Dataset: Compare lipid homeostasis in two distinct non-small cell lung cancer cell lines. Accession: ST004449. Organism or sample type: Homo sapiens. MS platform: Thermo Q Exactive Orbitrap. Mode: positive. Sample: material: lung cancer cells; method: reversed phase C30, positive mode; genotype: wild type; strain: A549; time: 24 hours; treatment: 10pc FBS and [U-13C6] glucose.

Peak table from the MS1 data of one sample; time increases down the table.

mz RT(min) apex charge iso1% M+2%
384.326 18.21 1.9e6 1 29 -
1057.968 18.21 1.6e6 - - -
669.334 18.22 2.1e6 1 32 -
718.574 18.25 8.6e6 1 44 12
700.528 18.25 3.9e6 1 49 -
721.585 18.25 2.3e6 1 39 -
734.570 18.26 3.0e7 1 47 22
737.579 18.26 2.2e7 1 51 34
745.607 18.26 1.8e7 - - -
746.610 18.26 1.5e7 - - -
743.600 18.26 1.5e7 - - -
742.597 18.26 1.3e7 - - -
731.606 18.26 1.1e7 1 49 24
751.627 18.26 1.0e7 1 69 85
741.593 18.26 8.9e6 - - -
740.590 18.26 8.3e6 - - -
759.653 18.26 5.9e6 - - -
629.550 18.26 3.0e6 1 35 -
632.560 18.26 1.7e6 1 46 -
747.613 18.28 1.9e7 1 65 85
744.604 18.28 1.6e7 - - -
755.640 18.28 8.7e6 1 61 84
754.637 18.28 6.7e6 - - -
1505.182 18.29 1.6e6 1 75 -
763.595 18.32 2.3e8 1 49 25
771.621 18.32 9.2e7 1 70 92
769.615 18.32 7.2e7 - - -
770.618 18.32 7.1e7 - - -
775.635 18.32 5.9e7 1 43 48
768.612 18.32 5.8e7 - - -
766.605 18.32 4.9e7 - - -
767.608 18.32 4.7e7 - - -
779.648 18.32 1.2e7 1 51 65
792.555 18.32 4.4e6 1 43 32
787.675 18.32 3.4e6 1 44 -
760.585 18.33 3.9e8 1 49 20
1523.172 18.33 7.4e6 1 87 62
783.662 18.33 7.4e6 1 55 69
1520.161 18.33 4.9e6 1 105 76
795.565 18.33 3.1e6 1 50 -
